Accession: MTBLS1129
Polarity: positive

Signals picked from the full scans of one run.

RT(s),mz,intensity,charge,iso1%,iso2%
294,244.638,1.1e4,-,-,-
294,265.153,6.7e3,-,-,-
295,230.246,3.7e4,1,15,-
297,272.933,9.7e3,-,-,-
297,239.966,9.4e3,-,-,-
297,82.014,7.5e3,-,-,-
298,344.218,9.1e3,1,21,-
298,616.173,2.0e4,1,37,-
298,184.002,1.5e4,-,-,-
299,288.287,6.3e3,-,-,-
299,385.305,6.2e3,-,-,-
301,316.052,1.7e4,-,-,-
301,188.916,1.6e4,-,-,-
301,318.875,1.6e4,-,-,-
301,231.907,1.1e4,-,-,-
301,273.954,8.2e3,-,-,-
301,319.191,7.8e3,-,-,-
301,77.037,6.4e3,-,-,-
301,100.110,6.2e3,-,-,-
301,158.960,1.2e4,-,-,-
301,488.268,1.1e4,1,22,-
301,432.309,9.7e3,1,29,-
301,472.301,9.6e3,1,24,-
301,272.257,7.7e3,-,-,-
301,244.638,7.2e3,-,-,-
301,254.246,5.7e3,-,-,-
302,255.945,1.3e4,-,-,-
302,485.266,6.4e3,-,-,-
303,200.236,3.8e4,1,14,-
304,255.942,1.2e4,-,-,-
304,236.999,6.7e3,-,-,-
305,288.287,2.5e4,-,-,-
305,218.148,6.1e3,-,-,-
305,288.291,2.2e4,-,-,-
305,126.989,5.7e3,-,-,-
306,255.945,1.2e4,-,-,-
306,218.151,6.1e3,-,-,-
306,535.205,2.2e4,1,24,103
307,318.104,1.4e4,1,14,49
308,185.114,7.8e3,-,-,-
308,254.246,3.8e4,1,15,-
309,126.994,5.8e3,-,-,-
309,214.250,1.4e4,-,-,-
310,350.986,6.7e3,-,-,-
310,348.989,6.5e3,-,-,-
310,475.239,9.8e3,1,25,-
310,388.305,9.4e3,1,20,-
311,235.633,3.9e4,2,30,-
311,337.251,7.8e3,1,25,-
311,470.255,1.2e4,1,31,-
311,244.638,9.6e3,-,-,-
311,355.263,3.3e4,1,29,5
311,256.302,7.1e3,-,-,-
312,230.249,2.9e4,-,-,-
312,228.267,6.2e3,-,-,-
313,344.279,6.6e3,-,-,-
314,218.148,5.6e3,-,-,-
316,255.945,1.2e4,-,-,-
317,238.216,6.5e3,-,-,-
318,218.151,5.8e3,-,-,-
319,298.272,1.1e4,-,-,-
319,320.254,5.8e3,1,30,-
319,174.127,2.7e4,1,13,-
319,255.942,1.2e4,-,-,-
320,237.002,5.8e3,-,-,-
320,324.234,8.8e3,1,26,-
321,168.029,7.0e3,-,-,-
321,147.034,5.8e3,-,-,-
322,126.991,5.8e3,-,-,-
323,165.045,6.3e3,-,-,-
323,255.942,1.2e4,-,-,-
324,358.293,8.2e3,-,-,-
324,218.151,5.9e3,-,-,-
325,453.167,7.5e3,1,24,12
325,437.194,2.4e4,1,24,5
325,415.210,7.8e3,1,29,-
326,429.368,2.7e4,1,28,4
326,215.092,6.2e3,-,-,-
326,346.197,1.9e4,1,20,-
327,238.109,3.5e4,2,22,-
327,459.465,3.4e4,1,6,-
327,159.076,9.8e3,-,-,-
327,307.127,9.5e3,1,17,-
327,325.138,7.9e3,-,-,-
327,482.323,6.0e3,1,31,-
328,288.197,2.1e4,-,-,-
329,337.236,6.4e3,1,21,-
329,302.305,4.2e4,1,19,-
329,337.231,5.9e3,1,23,-
330,293.210,6.3e3,-,-,-
330,468.307,1.7e4,1,21,-
330,457.231,7.8e3,1,28,-
331,298.042,3.9e4,-,-,-
331,88.951,2.6e4,-,-,-
331,241.978,2.4e4,-,-,-
331,188.918,1.4e4,-,-,-
331,318.876,1.4e4,-,-,-
331,231.907,9.8e3,-,-,-
331,77.038,7.4e3,-,-,-
331,167.012,1.6e4,-,-,-
331,539.209,1.2e4,1,29,-
331,239.966,9.7e3,-,-,-
331,318.300,1.6e4,1,20,-
331,255.945,1.3e4,-,-,-
332,357.277,1.2e4,1,28,-
333,459.378,7.5e3,1,25,-
333,272.200,2.1e4,-,-,-
333,256.168,6.3e3,-,-,-
333,134.116,6.4e3,-,-,-
334,288.200,2.7e4,-,-,-
334,126.991,5.7e3,-,-,-
334,288.197,2.7e4,1,16,5
335,455.383,1.0e4,1,35,-
335,492.306,8.7e3,1,34,-
336,426.259,7.9e3,1,29,-
337,382.316,1.6e4,1,24,-
337,175.132,8.0e3,-,-,-
337,490.291,1.5e4,1,23,-
337,552.259,9.1e3,1,28,-
337,295.606,6.4e3,2,29,-
338,104.106,4.1e4,1,6,-
338,253.633,3.4e4,2,25,-
338,262.637,6.3e3,-,-,-
338,282.277,6.8e3,1,20,-
338,357.279,6.4e3,-,-,-
338,126.989,5.6e3,-,-,-
339,263.201,3.2e4,-,-,-
340,228.267,1.7e4,1,16,-
340,278.641,1.5e4,-,-,-
340,519.324,1.2e4,1,17,-
341,266.641,1.4e4,-,-,-
341,165.049,5.7e3,-,-,-
341,542.322,1.2e4,1,31,-
342,322.271,4.1e4,1,18,-
342,264.268,1.6e4,-,-,-
342,282.583,1.4e4,-,-,-
343,252.269,1.9e4,1,19,-
344,255.942,1.1e4,-,-,-
344,149.059,1.1e4,-,-,-
345,237.002,5.8e3,-,-,-
345,399.771,6.3e3,-,-,-
346,242.285,9.3e3,-,-,-
346,512.334,6.2e3,-,-,-
346,447.179,8.8e3,-,-,-
346,410.267,1.0e4,-,-,-
346,447.184,8.6e3,1,24,-
346,311.256,6.8e3,1,20,-
346,490.224,6.5e3,1,27,-
346,434.265,5.6e3,-,-,-
347,245.618,8.7e3,-,-,-
347,474.261,6.9e3,-,-,-
347,275.644,8.9e3,2,32,-
348,476.312,6.5e3,1,23,-
348,300.625,5.6e3,1,25,-
348,494.549,3.6e4,-,-,-
348,578.276,2.7e4,1,28,-
348,308.615,1.5e4,2,36,-
348,595.267,9.6e3,-,-,-
348,300.629,6.3e3,1,23,-
348,304.298,1.5e4,1,23,-
348,258.650,1.1e4,2,37,-
348,258.278,1.0e4,1,18,-
349,432.418,5.7e3,1,28,-
349,255.945,1.0e4,-,-,-
350,255.193,2.4e4,-,-,-
350,482.324,1.9e4,1,24,-
350,277.236,8.3e3,1,19,-
350,256.299,5.7e3,-,-,-
351,322.294,6.5e3,1,20,-
351,343.244,2.0e4,1,19,-
351,284.295,1.5e4,1,20,-
351,511.156,1.4e4,1,26,-
351,255.942,1.0e4,-,-,-
351,527.133,8.6e3,1,26,-
351,325.196,7.1e3,-,-,-
352,284.292,1.6e4,1,19,-
352,321.261,1.2e4,-,-,-
352,415.352,1.2e4,1,27,-
352,245.615,6.2e3,-,-,-
353,452.276,4.2e4,-,-,-
353,337.270,1.2e4,1,24,-
353,61.007,8.0e3,-,-,-
353,473.197,5.6e3,-,-,-
353,478.291,2.4e4,-,-,-
353,447.179,5.9e3,1,23,-
354,502.291,1.0e4,1,23,-
354,319.192,7.9e3,1,23,-
354,568.337,7.7e3,1,36,-
354,526.307,6.3e3,2,40,-
354,604.292,1.4e4,1,30,-
354,517.309,1.3e4,1,27,-
354,520.570,1.2e4,-,-,-
355,442.353,2.3e4,1,25,-
355,240.099,9.4e3,-,-,-
355,321.624,9.0e3,2,40,-
355,621.278,5.7e3,1,32,-
355,141.000,1.2e4,-,-,-
355,544.338,3.6e4,1,28,6
355,291.646,1.0e4,2,38,-
355,291.196,6.7e3,-,-,-
356,239.969,7.7e3,-,-,-
356,440.275,1.0e4,1,22,-
357,184.002,1.1e4,-,-,-
357,269.643,7.0e3,-,-,-
357,302.619,5.7e3,-,-,-
357,260.641,4.2e4,2,27,-
357,504.307,2.1e4,-,-,-
357,398.324,1.5e4,-,-,-
357,482.546,7.9e3,-,-,-
357,239.966,7.4e3,1,21,-
358,566.273,9.3e3,-,-,-
358,526.294,2.1e4,1,27,8
358,255.942,9.5e3,-,-,-
358,267.139,8.4e3,-,-,-
359,473.197,4.4e4,1,20,-
359,303.646,2.3e4,2,34,-
359,457.398,1.2e4,1,26,-
359,314.303,6.0e3,-,-,-
360,500.275,3.4e4,1,20,-
360,258.623,3.0e4,-,-,-
360,337.271,2.3e4,1,22,-
360,460.280,1.9e4,1,24,-
360,590.319,1.8e4,1,26,-
360,478.518,1.8e4,-,-,-
360,455.185,1.4e4,1,20,-
360,457.225,6.3e3,1,36,-
360,518.290,2.1e4,2,52,-
360,530.292,6.6e3,2,50,-
361,298.042,3.8e4,-,-,-
361,321.209,2.3e4,-,-,-
361,188.917,1.7e4,-,-,-
361,316.053,1.5e4,-,-,-
361,231.907,1.1e4,-,-,-
361,273.953,7.7e3,-,-,-
361,627.296,2.4e4,1,53,13
361,292.149,1.4e4,2,25,-
361,798.980,9.0e3,2,72,-
361,508.336,7.8e3,-,-,-
361,619.262,5.8e3,1,32,-
361,283.657,5.7e3,-,-,-
361,321.623,4.5e4,2,36,-
361,542.558,4.5e4,1,5,-
361,483.249,4.1e4,-,-,-
361,621.282,3.5e4,-,-,-
361,521.990,2.1e4,-,-,-
361,551.309,1.9e4,2,56,-
361,459.355,1.5e4,-,-,-
361,184.072,1.4e4,-,-,-
361,588.312,1.4e4,1,39,-
361,531.324,1.3e4,2,77,-
361,550.304,1.3e4,2,59,-
361,279.948,1.2e4,-,-,-
361,319.192,1.2e4,1,22,-
361,281.642,1.1e4,2,33,-
361,372.527,1.1e4,-,-,-
361,270.639,1.1e4,-,-,-
361,240.096,1.1e4,1,11,-
361,643.277,9.4e3,1,27,-
361,582.297,8.1e3,-,-,-
361,589.788,7.0e3,-,-,-
361,581.798,6.9e3,-,-,-
361,626.273,6.8e3,-,-,-
361,544.576,6.8e3,-,-,-
361,308.621,6.8e3,-,-,-
361,281.147,5.6e3,-,-,-
362,330.118,1.7e4,-,-,-
362,313.634,1.7e4,2,43,-
362,330.616,9.5e3,2,24,-
362,610.314,5.8e3,1,42,32
362,603.293,7.6e3,-,-,-
362,497.281,6.4e3,2,48,-
363,480.343,7.2e3,1,26,-
363,480.337,8.3e3,1,22,-
363,458.262,6.7e3,-,-,-
363,431.186,8.5e3,-,-,-
364,237.619,7.5e3,2,25,-
364,474.224,5.9e3,-,-,-
364,330.335,8.4e3,1,23,-
364,81.520,2.3e4,-,-,-
365,448.341,9.2e3,1,28,-
365,239.966,6.9e3,1,27,-
366,466.293,1.6e4,1,23,-
366,184.002,9.9e3,-,-,-
367,424.281,3.5e4,-,-,-
367,235.169,2.3e4,1,17,-
367,369.349,7.0e3,-,-,-
368,273.643,2.3e4,-,-,-
368,286.310,1.3e4,-,-,-
368,528.305,6.7e3,1,27,-
368,273.646,2.2e4,-,-,-
368,268.301,6.5e3,-,-,-
369,476.275,2.4e4,1,22,-
369,530.320,2.0e4,1,23,-
369,492.236,1.6e4,1,20,-
369,449.197,1.5e4,1,21,-
369,247.122,6.7e3,-,-,-
369,570.354,2.6e4,1,28,-
369,546.354,1.1e4,1,29,-
369,279.233,2.9e4,-,-,-
369,340.320,7.4e3,-,-,-
369,304.651,7.1e3,2,39,-
369,592.336,7.0e3,-,-,-
370,279.229,3.0e4,-,-,-
370,494.290,1.7e4,2,54,-
370,527.309,6.9e3,2,52,-
370,276.650,2.9e4,2,26,-
370,564.310,1.5e4,1,38,32
370,603.298,4.1e4,-,-,-
370,478.325,4.1e4,1,24,-
370,597.282,3.7e4,1,28,-
370,268.656,3.5e4,-,-,-
370,459.247,3.4e4,1,22,-
370,497.858,3.2e4,-,-,-
370,336.219,3.1e4,1,18,-
370,497.968,1.6e4,-,-,-
370,507.325,1.5e4,2,69,-
370,259.658,1.4e4,2,39,-
370,518.735,1.1e4,-,-,-
370,762.978,1.1e4,2,82,-
370,356.526,1.0e4,3,60,-
370,991.667,9.1e3,1,53,-
370,502.346,9.0e3,1,34,-
370,318.119,8.1e3,1,33,-
370,549.304,6.4e3,2,80,-
370,295.193,1.7e4,1,18,-
370,564.317,1.6e4,1,35,29
370,586.307,1.0e4,1,36,-
370,269.643,8.9e3,-,-,-
370,763.477,8.5e3,-,-,-
370,318.620,8.4e3,2,32,-
370,557.798,8.3e3,2,68,-
370,665.262,6.6e3,1,38,-
370,374.188,6.2e3,2,42,-
370,354.229,6.2e3,1,20,-
371,301.636,1.8e4,2,44,-
371,280.170,1.8e4,2,45,-
372,332.328,8.6e3,1,32,-
373,398.325,9.4e3,-,-,-
373,272.933,6.6e3,-,-,-
374,98.960,1.0e4,-,-,-
374,115.961,7.8e3,-,-,-
374,703.572,7.3e3,-,-,-
374,272.929,6.0e3,-,-,-
374,124.086,3.5e4,-,-,-
374,303.231,2.1e4,1,23,-
374,90.506,1.6e4,-,-,-
374,504.309,1.8e4,1,26,-
374,118.064,1.7e4,-,-,-
374,435.285,8.4e3,-,-,-
375,796.537,1.2e4,1,38,-
375,642.359,1.0e4,1,29,-
375,399.770,6.3e3,-,-,-
375,91.504,6.2e3,-,-,-
375,250.627,5.8e3,-,-,-
375,600.350,1.6e4,1,28,10
376,292.657,3.4e4,2,33,-
376,291.251,2.6e4,1,18,-
376,336.308,2.4e4,-,-,-
376,782.565,1.5e4,1,47,-
376,555.235,1.0e4,1,24,-
376,457.202,8.3e3,-,-,-
376,560.225,6.7e3,-,-,-
376,780.548,6.5e3,1,43,-
376,255.628,3.0e4,2,22,-
376,538.246,2.0e4,1,31,-
376,335.276,1.7e4,-,-,-
376,757.469,1.3e4,-,-,-
376,492.738,1.1e4,-,-,-
376,265.596,9.9e3,-,-,-
376,510.215,9.8e3,-,-,-
376,288.600,9.5e3,-,-,-
376,256.128,7.0e3,-,-,-
376,467.205,6.4e3,-,-,-
376,491.234,6.3e3,2,57,-
376,247.125,4.4e4,-,-,-
376,945.522,3.6e4,1,45,12
376,454.788,3.5e4,1,29,-
376,357.260,2.6e4,1,18,-
376,490.223,2.2e4,-,-,-
376,433.230,2.0e4,1,20,-
376,603.296,2.0e4,1,28,-
376,472.211,1.4e4,-,-,-
376,907.573,1.3e4,-,-,-
376,474.263,1.1e4,-,-,-
376,465.275,9.3e3,1,35,-
376,436.496,8.2e3,-,-,-
376,703.578,8.2e3,-,-,-
376,929.544,7.1e3,-,-,-
376,238.636,6.4e3,-,-,-
377,513.263,3.1e4,2,43,-
377,282.277,2.3e4,-,-,-
377,259.147,1.6e4,-,-,-
377,739.905,1.4e4,2,73,-
377,761.585,9.0e3,-,-,-
377,431.190,8.6e3,-,-,-
377,758.568,8.0e3,-,-,-
377,393.236,7.6e3,-,-,-
377,318.114,5.8e3,-,-,-
377,713.443,4.0e4,1,33,9
377,472.768,1.7e4,-,-,-
